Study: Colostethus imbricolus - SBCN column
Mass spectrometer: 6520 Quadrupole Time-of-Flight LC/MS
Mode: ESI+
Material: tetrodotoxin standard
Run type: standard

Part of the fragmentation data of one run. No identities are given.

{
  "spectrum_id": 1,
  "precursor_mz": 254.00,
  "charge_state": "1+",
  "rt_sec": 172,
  "data": {"41.0395": 100, "57.0693": 47, "121.0737": 5, "142.1257": 18}
}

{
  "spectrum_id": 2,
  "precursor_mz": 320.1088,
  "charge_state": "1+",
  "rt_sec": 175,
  "data": {"57.0716": 40, "89.0578": 100, "89.1020": 12, "107.0646": 57, "107.1247": 7, "183.8867": 8, "219.9403": 7}
}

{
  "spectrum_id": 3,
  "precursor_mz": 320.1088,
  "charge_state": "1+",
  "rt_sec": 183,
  "data": {"43.0529": 59, "45.0337": 37, "89.0597": 60, "89.1085": 10, "106.0217": 21, "148.0423": 40, "148.0824": 8, "162.0581": 18, "212.0578": 43, "255.9104": 26, "284.0857": 31, "302.0943": 68, "303.8811": 5, "320.1117": 100}
}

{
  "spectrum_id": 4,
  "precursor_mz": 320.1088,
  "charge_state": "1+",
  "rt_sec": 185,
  "data": {"45.0358": 6, "60.0566": 9, "89.0603": 3, "127.0307": 5, "133.0287": 3, "148.0455": 5, "153.0175": 11, "162.0612": 12, "178.0589": 3, "179.0685": 5, "192.0780": 10, "274.0967": 11, "284.0753": 8, "302.1009": 68, "320.1050": 100}
}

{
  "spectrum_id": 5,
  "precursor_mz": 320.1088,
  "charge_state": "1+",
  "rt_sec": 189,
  "data": {"60.0550": 3, "162.0663": 6, "256.0912": 4, "284.0839": 11, "302.0996": 54, "303.1010": 3, "320.1096": 100}
}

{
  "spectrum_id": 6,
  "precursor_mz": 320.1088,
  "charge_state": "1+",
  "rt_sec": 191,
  "data": {"60.0557": 4, "162.0667": 8, "254.0707": 2, "256.0931": 3, "284.0904": 10, "302.0990": 48, "320.1086": 100}
}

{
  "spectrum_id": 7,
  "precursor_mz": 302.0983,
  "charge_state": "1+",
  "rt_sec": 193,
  "data": {"159.0810": 7, "210.0879": 11, "247.0182": 38, "302.0956": 100}
}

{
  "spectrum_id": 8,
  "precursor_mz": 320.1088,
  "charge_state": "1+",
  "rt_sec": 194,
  "data": {"162.0645": 8, "178.0618": 5, "256.0966": 3, "284.0918": 11, "302.0981": 70, "320.1085": 100}
}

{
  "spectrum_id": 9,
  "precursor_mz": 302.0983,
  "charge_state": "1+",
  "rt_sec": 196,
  "data": {"150.0677": 20, "184.0673": 6, "302.1025": 100}
}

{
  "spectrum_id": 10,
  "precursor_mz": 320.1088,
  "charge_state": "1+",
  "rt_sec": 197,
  "data": {"60.0555": 4, "123.0478": 2, "127.0496": 2, "162.0647": 12, "173.0577": 2, "174.0681": 4, "254.0822": 2, "256.0874": 2, "284.0823": 12, "302.0990": 53, "320.1096": 100}
}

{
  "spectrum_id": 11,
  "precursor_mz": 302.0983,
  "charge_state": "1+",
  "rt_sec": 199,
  "data": {"146.8186": 22, "158.0264": 4, "192.0779": 43, "256.0895": 24, "284.0860": 17, "302.1016": 100}
}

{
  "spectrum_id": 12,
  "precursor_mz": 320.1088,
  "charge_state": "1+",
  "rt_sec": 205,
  "data": {"45.0351": 6, "98.0585": 5, "107.0476": 6, "160.0378": 10, "162.0612": 4, "163.0710": 14, "178.0593": 6, "179.0646": 16, "211.0883": 18, "284.0876": 24, "284.1371": 6, "302.1005": 100, "302.2142": 5, "303.1071": 12, "303.7569": 9}
}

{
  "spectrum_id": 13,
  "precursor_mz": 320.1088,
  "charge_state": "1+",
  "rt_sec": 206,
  "data": {"43.0537": 19, "160.9193": 4, "202.0503": 3, "284.0755": 8, "302.0984": 72, "302.9189": 3, "320.1082": 100}
}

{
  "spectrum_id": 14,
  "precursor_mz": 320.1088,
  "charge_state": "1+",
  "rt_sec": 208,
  "data": {"109.0202": 3, "151.0347": 6, "152.0365": 8, "154.0518": 4, "162.0645": 17, "176.0487": 7, "210.0855": 3, "257.0957": 14, "266.0699": 7, "284.0967": 22, "302.0947": 52, "320.1067": 100}
}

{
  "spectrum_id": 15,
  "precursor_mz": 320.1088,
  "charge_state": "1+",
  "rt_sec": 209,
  "data": {"69.0496": 4, "91.0488": 8, "109.0379": 3, "145.0381": 11, "163.0749": 8, "200.0398": 3, "236.0801": 4, "256.1051": 5, "284.0855": 23, "284.1528": 3, "302.1007": 45, "320.1065": 100}
}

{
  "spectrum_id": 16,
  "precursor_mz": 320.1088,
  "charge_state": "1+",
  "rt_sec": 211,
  "data": {"45.0342": 18, "140.0721": 22, "140.1834": 3, "163.0639": 6, "186.1351": 20, "274.1090": 18, "274.1942": 3, "286.7754": 4, "287.2744": 3, "302.0951": 56, "302.2539": 2, "303.0826": 6, "320.1082": 100}
}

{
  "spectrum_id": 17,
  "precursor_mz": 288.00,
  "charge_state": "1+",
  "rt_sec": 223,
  "data": {"44.0460": 71, "57.0717": 70, "70.0668": 100, "71.0855": 37}
}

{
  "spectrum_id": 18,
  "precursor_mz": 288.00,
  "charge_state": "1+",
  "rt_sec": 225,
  "data": {"41.0393": 17, "43.0567": 38, "44.0503": 22, "57.0711": 61, "70.0667": 100, "88.0751": 49, "102.0871": 16, "106.0862": 27, "110.1084": 10, "120.1014": 14, "120.1414": 5, "270.2588": 15}
}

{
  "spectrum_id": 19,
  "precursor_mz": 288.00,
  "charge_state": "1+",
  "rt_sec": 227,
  "data": {"41.0372": 49, "41.0690": 5, "43.0563": 59, "44.0501": 34, "57.0704": 80, "70.0681": 86, "71.0845": 88, "88.0728": 55, "102.0855": 43, "102.1364": 7, "106.0861": 100}
}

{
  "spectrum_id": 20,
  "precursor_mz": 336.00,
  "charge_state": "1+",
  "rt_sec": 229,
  "data": {"44.1033": 11, "45.0324": 32, "57.0733": 100, "57.1432": 5, "73.4249": 6, "131.6314": 6, "252.1957": 21}
}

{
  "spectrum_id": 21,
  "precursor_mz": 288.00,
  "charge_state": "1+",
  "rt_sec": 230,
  "data": {"43.0547": 25, "44.0507": 46, "57.0742": 76, "62.0596": 19, "70.0650": 72, "71.0863": 100, "85.0997": 54, "88.0747": 100, "102.0918": 29, "270.2847": 8, "272.9819": 6}
}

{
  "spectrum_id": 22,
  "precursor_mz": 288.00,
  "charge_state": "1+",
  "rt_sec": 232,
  "data": {"42.0326": 37, "43.0560": 91, "44.0526": 10, "57.0739": 83, "68.0485": 39, "70.0607": 34, "71.0873": 81, "85.1017": 42, "88.0768": 100, "88.1231": 6, "91.0565": 12, "105.9422": 5, "106.0845": 93, "120.0978": 16, "270.2761": 31}
}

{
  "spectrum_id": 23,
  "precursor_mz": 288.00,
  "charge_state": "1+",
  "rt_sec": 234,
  "data": {"41.0412": 8, "43.0545": 95, "44.0477": 12, "45.0353": 28, "57.0696": 100, "70.0636": 79, "70.0922": 9, "71.0828": 5, "86.0615": 16, "88.0765": 93, "106.0857": 14, "270.2802": 43}
}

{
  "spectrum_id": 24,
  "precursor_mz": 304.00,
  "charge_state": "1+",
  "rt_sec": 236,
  "data": {"58.0678": 31, "91.0539": 100, "91.1185": 4, "107.0811": 41, "150.0492": 20, "157.0742": 34, "169.0998": 19, "185.1409": 21, "212.2307": 27, "212.8371": 5}
}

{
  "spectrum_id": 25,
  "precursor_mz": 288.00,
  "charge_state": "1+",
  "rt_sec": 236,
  "data": {"43.0069": 6, "43.0508": 26, "43.0714": 7, "57.0711": 100, "70.0655": 24, "71.0864": 14, "85.0988": 27, "88.0786": 44}
}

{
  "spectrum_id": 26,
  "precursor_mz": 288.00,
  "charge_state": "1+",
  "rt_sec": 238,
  "data": {"57.0704": 39, "70.0658": 16, "71.0898": 14, "98.1009": 51, "106.0842": 100}
}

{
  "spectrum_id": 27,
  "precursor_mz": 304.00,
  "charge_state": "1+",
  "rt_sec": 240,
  "data": {"91.0561": 100, "184.1704": 19, "213.1251": 5, "292.7469": 6}
}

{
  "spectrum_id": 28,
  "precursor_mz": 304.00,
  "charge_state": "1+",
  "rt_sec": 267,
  "data": {"58.0633": 40, "91.0544": 100, "212.2381": 25}
}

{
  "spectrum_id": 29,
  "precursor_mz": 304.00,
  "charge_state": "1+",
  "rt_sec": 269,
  "data": {"58.0653": 62, "71.0470": 30, "91.0519": 100, "107.0839": 18, "135.0875": 17, "212.2244": 27}
}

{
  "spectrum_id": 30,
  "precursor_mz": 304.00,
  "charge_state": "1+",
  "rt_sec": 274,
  "data": {"45.0382": 22, "45.0573": 9, "55.0644": 16, "58.0623": 47, "85.1033": 59, "91.0561": 100, "91.1064": 8, "135.0810": 38, "286.0872": 14, "286.1407": 5}
}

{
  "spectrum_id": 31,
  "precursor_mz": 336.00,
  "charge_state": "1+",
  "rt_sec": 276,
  "data": {"45.0335": 100, "45.0930": 5, "71.0870": 23, "71.3339": 10, "89.6294": 5, "253.5662": 7}
}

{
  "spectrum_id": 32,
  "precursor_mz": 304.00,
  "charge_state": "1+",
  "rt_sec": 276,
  "data": {"45.0362": 51, "45.0741": 5, "57.0751": 19, "58.0629": 5, "91.0550": 100, "113.0748": 17, "191.8592": 5, "212.2305": 10}
}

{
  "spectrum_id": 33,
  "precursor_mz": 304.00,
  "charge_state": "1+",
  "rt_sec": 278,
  "data": {"91.0578": 100, "129.0672": 9, "212.2368": 12}
}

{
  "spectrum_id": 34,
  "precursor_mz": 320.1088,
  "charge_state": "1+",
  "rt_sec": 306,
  "data": {"45.0318": 55, "71.0877": 100, "89.0550": 18, "89.0870": 8, "136.0703": 9, "187.7971": 5}
}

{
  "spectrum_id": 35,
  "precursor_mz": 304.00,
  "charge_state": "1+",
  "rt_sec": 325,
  "data": {"43.0572": 61, "91.0526": 100, "111.1164": 65, "200.1104": 27}
}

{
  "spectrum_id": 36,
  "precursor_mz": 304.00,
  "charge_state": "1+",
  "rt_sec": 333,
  "data": {"57.0638": 22, "91.0545": 100, "91.1089": 15, "212.2449": 16}
}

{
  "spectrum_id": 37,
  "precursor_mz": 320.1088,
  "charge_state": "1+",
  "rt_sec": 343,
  "data": {"45.0339": 100, "45.0670": 7, "57.0723": 24, "107.0721": 54, "242.0606": 37, "302.0962": 47, "302.1631": 7}
}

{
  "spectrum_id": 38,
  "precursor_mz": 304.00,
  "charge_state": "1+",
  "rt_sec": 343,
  "data": {"71.0859": 47, "91.0547": 100, "135.0753": 6, "142.0854": 7, "142.1196": 4, "153.0701": 11}
}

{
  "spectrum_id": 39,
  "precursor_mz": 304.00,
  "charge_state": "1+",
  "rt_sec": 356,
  "data": {"65.0399": 43, "91.0567": 100, "91.1208": 11, "98.9706": 45, "99.0247": 5, "199.1262": 11, "212.2365": 14}
}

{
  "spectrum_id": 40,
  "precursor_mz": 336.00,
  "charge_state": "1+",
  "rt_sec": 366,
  "data": {"43.0573": 18, "45.0338": 100, "45.0663": 9, "113.0554": 31, "113.1064": 4}
}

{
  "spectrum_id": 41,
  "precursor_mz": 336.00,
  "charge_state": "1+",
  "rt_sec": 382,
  "data": {"45.0361": 100, "56.0530": 22, "80.0464": 15, "89.0574": 31, "89.0946": 4}
}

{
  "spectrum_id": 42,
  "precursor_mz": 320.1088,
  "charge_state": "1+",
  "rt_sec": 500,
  "data": {"45.0334": 100, "46.0637": 40, "100.0770": 29, "169.1241": 13, "228.2316": 13, "254.9744": 8, "281.9781": 5}
}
